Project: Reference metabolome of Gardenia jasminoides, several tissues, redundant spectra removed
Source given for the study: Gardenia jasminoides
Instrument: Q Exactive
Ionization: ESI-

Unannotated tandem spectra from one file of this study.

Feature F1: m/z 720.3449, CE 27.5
61.9883 (100)

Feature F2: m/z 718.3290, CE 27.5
61.9883 (100)

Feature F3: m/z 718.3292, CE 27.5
61.9883 (100)

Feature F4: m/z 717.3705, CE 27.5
61.9883 (6), 183.1389 (6), 209.1183 (59), 210.1221 (3), 211.1339 (100), 212.1373 (7), 227.1291 (9), 235.0819 (3), 253.0929 (5), 447.2240 (9)

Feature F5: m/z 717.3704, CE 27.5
83.0503 (5), 96.9602 (10), 163.1131 (3), 183.1395 (3), 209.1183 (100), 210.1216 (5), 211.1339 (58), 212.1373 (3), 227.1288 (12), 253.0929 (7), 445.2073 (5)

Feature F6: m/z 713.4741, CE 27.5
191.0562 (1), 677.4989 (2), 713.4738 (100)

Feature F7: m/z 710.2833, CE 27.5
61.9883 (100), 647.2869 (19), 648.2903 (4)

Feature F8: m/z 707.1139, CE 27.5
96.9602 (100)

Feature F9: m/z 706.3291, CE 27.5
61.9883 (100)

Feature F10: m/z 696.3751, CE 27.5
61.9883 (100), 633.3794 (8)

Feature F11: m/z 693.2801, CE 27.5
59.0138 (9), 79.9573 (3), 96.9601 (100), 191.0561 (8), 227.1291 (8), 307.0859 (47), 307.1223 (92), 308.0888 (3), 308.1254 (4)

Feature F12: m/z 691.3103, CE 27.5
59.0138 (3), 71.0139 (3), 209.1184 (100), 210.1219 (7), 227.1297 (9), 235.0821 (8), 253.0927 (5), 445.2094 (9), 691.3073 (21)

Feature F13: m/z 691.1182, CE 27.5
79.9574 (3), 96.9601 (100)

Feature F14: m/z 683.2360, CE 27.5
61.9883 (100), 116.0509 (3), 119.0502 (4), 134.0611 (4), 146.0609 (4), 162.0556 (3), 180.0666 (11), 189.0671 (9), 247.1238 (4), 266.1188 (5), 500.1827 (9), 602.2285 (5), 620.2399 (57), 621.2439 (10)

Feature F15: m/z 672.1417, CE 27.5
68.9982 (4), 93.0347 (13), 101.0245 (5), 137.0247 (11), 151.0039 (9), 178.9984 (4), 239.0564 (4), 243.0305 (5), 255.0301 (17), 271.0249 (35), 300.0277 (73), 301.0345 (30), 609.1462 (100), 610.1488 (15)

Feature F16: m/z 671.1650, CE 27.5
101.0244 (5), 117.0348 (5), 119.0501 (4), 120.9965 (100), 145.0295 (18), 163.0401 (5), 241.0719 (4), 549.1611 (26), 550.1630 (4)

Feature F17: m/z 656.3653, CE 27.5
61.9883 (100)

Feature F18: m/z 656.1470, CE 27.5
61.9883 (20), 96.9601 (3), 191.0563 (6), 227.0350 (19), 229.0505 (8), 255.0298 (36), 256.0362 (5), 257.0450 (5), 284.0326 (55), 285.0404 (70), 286.0445 (5), 593.1511 (100), 594.1541 (14)

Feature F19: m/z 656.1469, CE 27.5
61.9883 (26), 191.0564 (7), 227.0350 (22), 255.0299 (43), 256.0353 (4), 284.0326 (73), 285.0398 (29), 593.1509 (100), 594.1541 (11)

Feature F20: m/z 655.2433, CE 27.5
88.9881 (5), 93.0346 (4), 96.9601 (4), 117.0347 (8), 119.0504 (6), 120.9966 (100), 133.0509 (3), 145.0296 (40), 163.0402 (10), 191.0562 (9), 255.0300 (3), 283.0251 (8), 285.0405 (10), 307.0828 (4), 533.2393 (50), 534.2430 (6), 619.1663 (11), 655.2482 (3)

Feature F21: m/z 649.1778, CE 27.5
85.0295 (5), 93.0346 (4), 121.0296 (90), 173.0455 (4), 191.0561 (100), 192.0595 (3), 295.0822 (22), 353.0877 (17)

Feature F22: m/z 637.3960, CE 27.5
59.0138 (100), 61.9884 (5), 80.9652 (20), 94.9810 (4), 164.9862 (4), 209.1185 (27), 225.0071 (7), 227.1297 (3), 293.2125 (36), 299.0444 (5), 555.2847 (46), 556.2885 (5)

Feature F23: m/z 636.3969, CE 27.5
61.9883 (100)

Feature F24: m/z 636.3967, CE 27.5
61.9883 (100)

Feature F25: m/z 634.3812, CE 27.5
61.9883 (100), 78.9589 (3)

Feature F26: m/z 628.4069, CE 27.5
61.9883 (100)

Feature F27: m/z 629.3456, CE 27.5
59.0138 (62), 61.9882 (100), 71.0139 (64), 90.9528 (56), 96.9600 (80), 145.0293 (72), 171.1023 (72), 172.1325 (52), 216.2380 (52), 225.1110 (55), 311.2208 (66), 569.3198 (94)

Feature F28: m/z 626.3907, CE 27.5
61.9883 (100), 69.2237 (7)

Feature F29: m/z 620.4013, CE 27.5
61.9883 (100), 78.9591 (3)

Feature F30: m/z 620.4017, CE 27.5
61.9883 (100), 78.9590 (10), 152.9956 (7), 255.2334 (5), 256.2360 (4)

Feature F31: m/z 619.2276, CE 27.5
96.9602 (100), 191.0561 (4)

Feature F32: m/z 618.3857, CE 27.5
61.9883 (100), 78.9591 (4), 255.2330 (3)

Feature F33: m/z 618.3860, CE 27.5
61.9883 (100), 78.9591 (5), 255.2331 (6), 555.3910 (7)

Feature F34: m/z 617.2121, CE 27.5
96.9601 (100)

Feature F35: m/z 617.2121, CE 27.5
96.9601 (100), 98.9560 (3)

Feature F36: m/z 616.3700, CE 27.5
61.9883 (100), 553.3743 (7)

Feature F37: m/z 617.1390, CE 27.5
96.9601 (100)

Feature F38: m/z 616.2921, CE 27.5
96.9601 (100)

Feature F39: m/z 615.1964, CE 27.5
96.9602 (100)

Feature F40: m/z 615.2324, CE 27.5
79.9573 (5), 96.9601 (76), 241.0029 (4), 615.2327 (100)

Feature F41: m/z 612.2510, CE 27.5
61.9883 (100)

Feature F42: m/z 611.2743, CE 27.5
78.9591 (4), 96.9602 (100)

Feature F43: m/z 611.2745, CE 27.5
78.9591 (3), 96.9602 (100)

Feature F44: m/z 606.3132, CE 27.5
61.9883 (100)

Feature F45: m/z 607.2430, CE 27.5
61.9883 (5), 96.9601 (100)

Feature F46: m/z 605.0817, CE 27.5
96.9601 (100), 131.0714 (5)

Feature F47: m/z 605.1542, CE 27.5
59.0148 (9), 71.0150 (4), 85.0309 (4), 96.9616 (33), 108.0233 (38), 109.0310 (41), 111.0103 (5), 152.0115 (58), 153.0195 (29), 191.0564 (6), 227.1291 (6), 315.0719 (9), 525.1971 (100), 526.2031 (6), 561.1630 (5), 605.1535 (53)

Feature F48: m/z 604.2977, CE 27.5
61.9883 (100)

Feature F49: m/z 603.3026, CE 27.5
60.9931 (15), 88.0040 (5), 88.9882 (100), 89.0245 (45)

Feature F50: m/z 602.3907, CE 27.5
61.9883 (100)

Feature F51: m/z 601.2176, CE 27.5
79.9574 (4), 96.9602 (100), 191.0563 (4)

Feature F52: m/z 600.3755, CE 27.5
61.9883 (100)

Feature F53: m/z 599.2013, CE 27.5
96.9601 (100), 191.0560 (10), 513.2004 (5), 599.2001 (6)

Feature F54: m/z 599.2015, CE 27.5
96.9601 (100)

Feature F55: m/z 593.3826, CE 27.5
61.9882 (100), 68.9959 (41), 210.2640 (39), 255.2350 (43), 543.8978 (50)

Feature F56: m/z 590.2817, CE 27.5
61.9883 (100)

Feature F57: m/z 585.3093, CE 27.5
78.9591 (15), 79.9573 (3), 96.9602 (100), 96.9694 (24), 487.3430 (17), 525.2892 (5), 585.3104 (18)

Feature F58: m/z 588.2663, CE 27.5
61.9883 (100), 293.2121 (7)

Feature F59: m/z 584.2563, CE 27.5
61.9883 (100), 191.0563 (4)

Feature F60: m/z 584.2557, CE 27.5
61.9883 (100), 191.0561 (3)

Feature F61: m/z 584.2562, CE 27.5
61.9883 (100), 191.0560 (3)

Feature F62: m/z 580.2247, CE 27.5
61.9883 (100), 71.0138 (3), 89.0245 (4), 520.2475 (12)

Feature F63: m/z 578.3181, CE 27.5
61.9883 (100), 80.9652 (8)

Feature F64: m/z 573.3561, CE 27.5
89.8903 (54), 96.9597 (69), 124.1222 (63), 430.9874 (100), 459.9243 (75)

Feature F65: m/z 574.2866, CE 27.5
61.9883 (100)

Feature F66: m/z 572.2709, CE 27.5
61.9883 (100)

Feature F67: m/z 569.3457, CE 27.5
61.9883 (13), 80.9169 (4), 469.3357 (3), 487.3428 (100), 488.3468 (6), 491.3176 (4), 509.3228 (11), 535.3029 (3), 553.3145 (5), 569.3453 (57)

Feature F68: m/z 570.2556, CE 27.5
61.9883 (100)

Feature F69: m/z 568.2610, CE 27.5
61.9883 (100)

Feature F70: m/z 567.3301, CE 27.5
61.9883 (9), 73.0295 (49), 441.3009 (6), 485.3271 (100), 486.3310 (6), 567.3297 (44)

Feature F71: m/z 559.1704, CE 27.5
79.9575 (4), 96.9601 (100), 151.0038 (4), 178.9986 (4), 191.0562 (8), 353.0662 (5)

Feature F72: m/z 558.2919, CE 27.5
61.9883 (100)

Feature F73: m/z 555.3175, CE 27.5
59.0138 (100), 209.1182 (29), 211.1339 (41), 227.1282 (3)

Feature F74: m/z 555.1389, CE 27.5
96.9602 (100), 191.0562 (4)
